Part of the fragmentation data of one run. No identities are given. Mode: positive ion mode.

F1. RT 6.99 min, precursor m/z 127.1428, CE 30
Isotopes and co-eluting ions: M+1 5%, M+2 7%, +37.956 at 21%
66.1155 (7), 68.1296 (18), 127.1428 (100)

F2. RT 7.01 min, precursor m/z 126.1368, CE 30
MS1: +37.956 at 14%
65.1093 (6), 66.1156 (2), 67.1234 (16), 68.1297 (1), 126.1366 (100)

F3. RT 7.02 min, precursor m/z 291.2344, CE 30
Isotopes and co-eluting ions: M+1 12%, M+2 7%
122.9246 (38), 165.0988 (100), 206.8861 (3)

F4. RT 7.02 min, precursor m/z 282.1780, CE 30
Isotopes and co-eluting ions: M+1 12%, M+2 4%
156.0422 (98), 165.0988 (100)

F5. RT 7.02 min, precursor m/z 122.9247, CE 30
51.7611 (43), 52.3906 (45), 78.1330 (55), 80.0496 (100), 101.6784 (44)

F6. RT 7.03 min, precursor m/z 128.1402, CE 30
66.1156 (31), 67.1189 (36), 68.1296 (83), 69.1330 (100)

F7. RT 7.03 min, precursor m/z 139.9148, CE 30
81.2470 (95), 88.7690 (100), 93.4523 (81)

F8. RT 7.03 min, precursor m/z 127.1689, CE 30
66.1156 (42), 68.1296 (100)

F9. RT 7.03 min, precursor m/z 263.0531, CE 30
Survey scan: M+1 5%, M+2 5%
54.2724 (4), 56.1825 (4), 69.2664 (4), 94.9297 (17), 100.7690 (4), 118.0865 (8), 263.0532 (100)

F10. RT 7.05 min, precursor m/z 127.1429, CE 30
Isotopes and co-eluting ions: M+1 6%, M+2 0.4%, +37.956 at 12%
66.1156 (8), 68.1297 (18), 127.1429 (100)

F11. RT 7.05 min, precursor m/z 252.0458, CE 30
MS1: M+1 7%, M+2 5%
62.0524 (76), 66.1852 (86), 73.8547 (82), 94.5173 (88), 118.4304 (85), 153.2869 (82), 222.1287 (100), 228.4281 (79)

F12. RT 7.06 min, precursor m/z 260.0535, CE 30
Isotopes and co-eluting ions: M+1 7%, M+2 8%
61.2644 (5), 69.8159 (5), 79.6372 (5), 81.5270 (5), 131.1293 (5), 260.0535 (100)

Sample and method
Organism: Arabidopsis thaliana
MS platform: Thermo Q Exactive HF hybrid Orbitrap
Method: HILIC amide, positive mode
Material: plant tissue
Study: Arabidopsis Nit1 knockout metabolomics
